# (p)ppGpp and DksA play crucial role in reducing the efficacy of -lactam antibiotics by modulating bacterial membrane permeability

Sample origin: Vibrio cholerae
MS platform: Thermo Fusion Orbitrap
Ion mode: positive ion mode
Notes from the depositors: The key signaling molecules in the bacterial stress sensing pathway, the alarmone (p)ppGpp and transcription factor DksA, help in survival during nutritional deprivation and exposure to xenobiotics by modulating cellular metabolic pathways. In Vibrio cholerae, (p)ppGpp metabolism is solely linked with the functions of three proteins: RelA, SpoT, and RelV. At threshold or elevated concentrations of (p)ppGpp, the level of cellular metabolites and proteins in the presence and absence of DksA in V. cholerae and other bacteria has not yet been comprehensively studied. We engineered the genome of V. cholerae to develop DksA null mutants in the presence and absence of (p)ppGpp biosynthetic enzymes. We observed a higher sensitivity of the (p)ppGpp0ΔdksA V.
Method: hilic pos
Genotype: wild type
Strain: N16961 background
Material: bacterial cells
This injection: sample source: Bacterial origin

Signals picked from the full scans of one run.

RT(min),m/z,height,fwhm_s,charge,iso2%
6.71,256.2635,6.4e3,18,-,-
6.71,215.1642,6.1e3,25,-,-
6.74,117.0911,8.1e4,243,-,-
6.74,131.5179,5.5e4,9,-,-
6.74,130.7199,5.4e4,9,-,-
6.74,270.8105,4.7e4,30,-,-
6.74,168.1496,4.0e4,14,-,-
6.74,131.0982,3.5e4,9,-,-
6.74,346.7405,2.9e4,28,-,-
6.74,85.1013,2.4e4,97,-,-
6.74,131.0814,2.1e4,9,-,-
6.74,408.7409,2.0e4,28,-,-
6.74,390.7694,1.9e4,26,-,-
6.74,259.2268,1.5e4,147,-,-
6.74,375.2239,1.5e4,9,-,-
6.74,268.9461,1.4e4,35,-,-
6.74,280.1625,1.4e4,55,-,-
6.74,217.1071,1.2e4,55,-,-
6.74,115.0755,1.2e4,170,-,-
6.74,153.1274,1.0e4,26,-,-
6.74,520.6294,8.6e3,28,-,-
6.74,122.0894,7.5e3,16,-,-
6.74,290.2690,7.4e3,42,-,-
6.74,226.1802,6.0e3,30,-,-
6.77,131.1355,5.2e4,7,-,-
6.77,293.2880,4.2e4,124,-,-
6.77,148.6567,3.1e4,34,-,-
6.77,322.7611,2.6e4,30,-,-
6.77,306.7872,2.5e4,32,-,-
6.77,174.1278,2.2e4,348,-,-
6.77,194.1468,2.1e4,211,-,-
6.77,107.0704,1.8e4,63,-,-
6.77,137.1325,1.8e4,115,-,-
6.77,131.2060,1.6e4,7,-,-
6.77,330.7664,1.3e4,28,-,-
6.77,302.7507,1.2e4,23,-,-
6.77,334.6936,1.2e4,19,-,-
6.77,180.1594,1.1e4,53,-,-
6.77,322.7139,1.1e4,18,-,-
6.77,366.7250,1.0e4,16,-,-
6.77,188.8254,1.0e4,26,-,-
6.77,98.9190,1.0e4,26,-,-
6.77,334.8089,1.0e4,23,-,-
6.77,464.7021,9.4e3,19,-,-
6.77,370.7667,9.1e3,34,-,-
6.77,368.7224,8.9e3,21,-,-
6.77,101.0711,8.9e3,21,-,-
6.77,594.5619,8.7e3,12,-,-
6.77,446.6971,8.0e3,25,-,-
6.77,170.0965,7.8e3,41,-,-
6.77,124.0244,7.2e3,30,-,-
6.77,134.0812,6.9e3,41,-,-
6.77,396.6936,6.6e3,14,-,-
6.77,257.2475,6.5e3,28,-,-
6.80,286.7845,5.1e4,35,-,-
6.80,235.1540,3.1e4,49,-,-
6.80,273.2425,2.7e4,283,-,-
6.80,362.7144,2.2e4,34,-,-
6.80,254.8365,1.8e4,32,-,-
6.80,328.7692,1.6e4,26,-,-
6.80,420.6730,1.6e4,28,-,-
6.80,445.1202,1.5e4,41,-,-
6.80,438.6444,1.0e4,26,-,-
6.80,348.7590,9.1e3,16,-,-
6.80,264.7554,9.0e3,21,-,-
6.80,170.8544,7.9e3,14,-,-
6.80,107.0856,7.5e3,37,-,-
6.80,199.0390,7.2e3,16,-,-
6.80,174.8864,7.2e3,16,-,-
6.80,537.1661,6.5e3,35,-,-
6.80,312.7616,6.5e3,18,-,-
6.83,308.7665,2.8e4,28,-,-
6.86,275.0464,3.5e4,9,-,-
6.86,233.1495,1.5e4,7,-,-
6.86,313.0023,1.4e4,11,-,-
6.86,141.1638,1.2e4,65,-,-
6.86,246.7842,1.2e4,25,-,-
6.86,364.7329,1.2e4,25,-,-
6.86,75.0554,9.9e3,44,-,-
6.86,404.6992,9.7e3,25,-,-
6.86,354.2851,9.2e3,19,-,-
6.86,465.1435,6.6e3,18,-,-
6.86,248.1857,6.3e3,26,-,-
6.89,149.0234,3.9e4,145,-,-
6.89,108.0557,2.0e4,42,-,-
6.89,244.7870,1.3e4,19,-,-
6.89,320.7168,1.1e4,23,-,-
6.89,189.0692,1.0e4,7,-,-
6.89,306.3003,6.9e3,37,-,-
6.92,689.2111,5.5e4,5,-,-
6.92,779.1176,4.3e4,7,-,-
6.92,229.0585,3.9e4,7,-,-
6.92,463.1460,3.8e4,83,-,-
6.92,129.1023,3.2e4,11,-,-
6.92,267.0144,2.4e4,7,-,-
6.92,420.3190,1.7e4,65,-,-
6.92,250.8653,9.4e3,25,-,-
6.92,173.0921,8.8e3,30,-,-
6.92,142.0863,7.5e3,9,-,-
6.92,126.0550,6.6e3,14,-,-
6.95,144.9275,2.9e4,25,-,-
6.95,292.7926,1.4e4,25,-,-
6.95,274.8265,1.2e4,18,-,-
6.95,200.8939,9.2e3,12,-,-
6.95,139.0754,8.5e3,37,-,-
6.95,294.7900,8.4e3,23,-,-
6.95,318.7195,8.3e3,14,-,-
6.95,136.1050,7.7e3,12,-,-
6.95,376.6832,7.6e3,9,-,-
6.95,268.8313,6.9e3,12,-,-
6.95,145.1336,6.2e3,9,-,-
6.95,96.0445,6.1e3,11,-,-
6.95,284.7795,6.0e3,12,-,-
6.95,122.0965,6.0e3,7,-,-
6.98,132.0881,4.8e4,9,-,-
6.98,96.9219,2.9e4,28,-,-
6.98,464.1433,2.8e4,74,-,-
6.98,304.2483,2.4e4,99,2,-
6.98,262.7581,2.3e4,26,-,-
6.98,310.7640,2.1e4,25,-,-
6.98,260.7609,2.1e4,26,-,-
6.98,287.2217,1.6e4,93,-,-
6.98,186.8283,1.6e4,26,-,-
6.98,109.0761,1.5e4,63,-,-
6.98,228.8179,1.2e4,25,-,-
6.98,152.8882,1.1e4,23,-,-
6.98,136.0757,9.9e3,35,-,-
6.98,283.2244,9.3e3,14,-,-
6.98,236.8316,9.2e3,26,-,-
6.98,205.0859,9.2e3,37,-,-
6.98,289.2374,7.2e3,35,-,-
6.98,111.0918,6.2e3,11,-,-
7.01,290.8004,3.4e4,7,-,-
7.01,234.8339,2.7e4,34,-,-
7.01,244.7920,2.4e4,16,-,-
7.01,400.6704,2.2e4,7,-,-
7.01,318.7248,1.8e4,18,-,-
7.01,199.1693,1.7e4,116,-,-
7.01,316.7274,1.3e4,21,-,-
7.01,366.7307,1.0e4,14,-,-
7.01,282.8397,8.6e3,14,-,-
7.03,324.7404,4.5e4,9,-,-
7.03,242.7948,3.9e4,12,-,-
7.03,326.7380,3.5e4,14,-,-
7.03,424.6968,2.3e4,12,-,-
7.03,380.7070,2.2e4,12,-,-
7.03,426.6943,2.1e4,5,-,-
7.03,382.7048,1.8e4,5,-,-
7.03,372.7461,1.5e4,9,-,-
7.06,234.8399,8.9e4,12,-,-
7.06,388.7200,6.8e4,11,-,-
7.06,350.7641,6.6e4,11,-,-
7.06,450.7204,6.2e4,11,-,-
7.06,378.7860,5.6e4,11,-,-
7.06,308.7720,5.5e4,11,-,-
7.06,390.7177,5.3e4,11,-,-
7.06,612.6768,5.2e4,11,-,-
7.06,278.8298,4.9e4,11,-,-
7.06,676.6571,4.6e4,9,-,-
7.06,478.7421,4.3e4,9,-,-
7.06,169.0374,3.9e4,9,-,-
7.06,552.6748,3.5e4,11,-,-
7.06,712.6334,3.0e4,9,-,-
7.06,312.8083,2.7e4,11,-,-
7.06,776.6130,2.5e4,9,-,-
7.06,812.5890,2.1e4,9,-,-
7.06,588.6511,1.6e4,12,-,-
7.09,414.7625,6.2e4,9,-,-
7.09,674.6774,4.1e4,9,-,-
7.09,289.1412,4.0e4,14,-,-
7.09,448.7414,3.5e4,9,-,-
7.09,116.8910,3.2e4,12,-,-
7.09,536.7654,3.0e4,9,-,-
7.09,404.7512,2.8e4,9,-,-
7.09,406.7491,2.6e4,7,-,-
7.09,710.6543,2.5e4,9,-,-
7.09,648.6535,2.5e4,9,-,-
7.09,140.9176,2.4e4,9,-,-
7.09,136.9587,2.2e4,7,-,-
7.09,456.8307,2.1e4,7,-,-
7.09,98.9260,2.0e4,9,-,-
7.09,318.7838,2.0e4,9,-,-
7.09,650.6516,1.9e4,9,-,-
7.09,752.5869,1.9e4,9,-,-
7.09,436.8091,1.7e4,7,-,-
7.09,201.0888,1.7e4,10,-,-
7.09,548.6975,1.6e4,9,-,-
7.09,514.7186,1.6e4,9,-,-
7.09,614.6564,1.5e4,9,-,-
7.09,486.6968,1.5e4,11,-,-
7.09,357.2403,1.4e4,14,-,-
7.09,738.6572,1.2e4,9,-,-
7.09,452.6997,1.0e4,9,-,-
7.12,632.7818,9.4e4,7,-,-
7.12,304.8629,9.3e4,7,-,-
7.12,388.8607,9.3e4,7,-,-
7.12,570.7813,8.9e4,7,-,-
7.12,376.8068,8.8e4,7,-,-
7.12,570.7628,8.5e4,7,-,-
7.12,114.8939,8.5e4,12,-,-
